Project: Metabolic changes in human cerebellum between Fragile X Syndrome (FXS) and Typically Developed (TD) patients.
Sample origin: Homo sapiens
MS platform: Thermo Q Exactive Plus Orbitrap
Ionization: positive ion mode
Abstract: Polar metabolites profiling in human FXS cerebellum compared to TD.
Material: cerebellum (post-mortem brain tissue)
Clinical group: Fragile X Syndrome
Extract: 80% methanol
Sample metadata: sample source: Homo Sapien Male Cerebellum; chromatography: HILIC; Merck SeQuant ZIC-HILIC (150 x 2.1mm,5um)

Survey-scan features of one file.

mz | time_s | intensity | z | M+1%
126.066 | 557 | 2.4e4 | - | -
124.044 | 557 | 2.4e4 | - | -
107.050 | 557 | 2.3e4 | - | -
142.098 | 557 | 2.1e4 | - | -
184.980 | 557 | 2.1e4 | - | -
143.040 | 557 | 2.0e4 | - | -
96.064 | 557 | 1.9e4 | - | -
260.053 | 558 | 1.3e5 | - | -
214.971 | 558 | 6.6e4 | - | -
608.089 | 558 | 4.6e4 | - | -
307.948 | 558 | 3.6e4 | - | -
201.976 | 558 | 3.5e4 | - | -
168.102 | 558 | 2.6e4 | - | -
249.929 | 558 | 2.5e4 | - | -
630.070 | 558 | 2.4e4 | - | -
258.911 | 558 | 2.1e4 | - | -
107.967 | 558 | 1.8e4 | - | -
222.962 | 560 | 5.8e4 | - | -
282.035 | 560 | 3.3e4 | - | -
278.898 | 560 | 3.1e4 | - | -
184.889 | 560 | 2.5e4 | - | -
174.007 | 560 | 2.4e4 | - | -
199.133 | 560 | 2.3e4 | - | -
190.050 | 560 | 1.9e4 | - | -
200.863 | 560 | 1.9e4 | - | -
231.111 | 560 | 1.8e4 | - | -
212.087 | 561 | 6.7e4 | - | -
262.103 | 561 | 5.5e4 | - | -
137.946 | 561 | 3.8e4 | - | -
753.518 | 561 | 3.2e4 | - | -
136.912 | 561 | 2.8e4 | - | -
680.479 | 561 | 2.6e4 | - | -
220.894 | 561 | 2.5e4 | - | -
155.920 | 561 | 2.4e4 | - | -
216.123 | 561 | 2.4e4 | - | -
114.105 | 561 | 2.0e4 | - | -
151.087 | 561 | 1.9e4 | - | -
134.081 | 563 | 3.7e4 | - | -
300.906 | 563 | 3.5e4 | - | -
198.185 | 563 | 2.2e4 | - | -
